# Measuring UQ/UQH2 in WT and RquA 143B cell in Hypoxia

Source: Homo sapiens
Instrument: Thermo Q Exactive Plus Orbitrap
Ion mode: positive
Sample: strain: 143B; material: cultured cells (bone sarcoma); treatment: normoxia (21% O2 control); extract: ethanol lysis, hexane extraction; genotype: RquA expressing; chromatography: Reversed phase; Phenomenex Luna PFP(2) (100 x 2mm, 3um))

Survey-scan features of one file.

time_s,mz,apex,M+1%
594,786.062,4.2e4,-
594,859.512,5.4e4,-
594,760.136,5.1e4,-
594,631.559,4.4e4,-
594,826.666,1.1e5,-
594,787.058,6.9e4,-
594,887.533,6.0e4,-
594,826.474,4.8e4,-
594,754.032,5.3e4,75
595,862.637,6.9e4,-
595,808.072,4.1e4,-
595,776.044,6.5e4,-
595,628.534,4.1e4,-
595,848.671,8.1e4,-
595,854.476,4.2e4,-
595,702.526,4.3e4,-
595,863.661,4.3e4,-
596,876.495,7.8e4,-
596,860.643,5.3e4,-
596,845.685,4.6e4,-
596,871.695,3.9e4,-
596,614.621,1.2e5,42
596,862.657,8.0e4,-
596,794.052,5.8e4,-
596,845.526,4.6e4,-
597,875.497,3.9e4,-
597,848.499,6.5e4,-
597,783.046,4.9e4,-
597,765.526,6.5e4,-
597,827.684,5.8e4,-
597,877.516,5.2e4,-
597,902.520,7.1e4,-
597,885.540,4.6e4,-
597,702.527,4.4e4,-
598,755.567,5.4e4,-
598,887.536,6.7e4,-
598,849.649,5.8e4,-
598,833.588,4.5e4,-
598,827.677,6.2e4,-
598,760.132,4.8e4,-
598,794.054,5.1e4,-
598,840.665,9.6e4,-
598,702.540,5.1e4,-
598,854.482,5.0e4,-
598,846.657,4.6e4,-
598,878.514,4.6e4,-
599,847.522,5.1e4,-
599,851.660,1.1e5,-
599,826.677,9.9e4,-
599,849.659,4.8e4,-
599,878.526,4.5e4,-
599,877.515,4.5e4,-
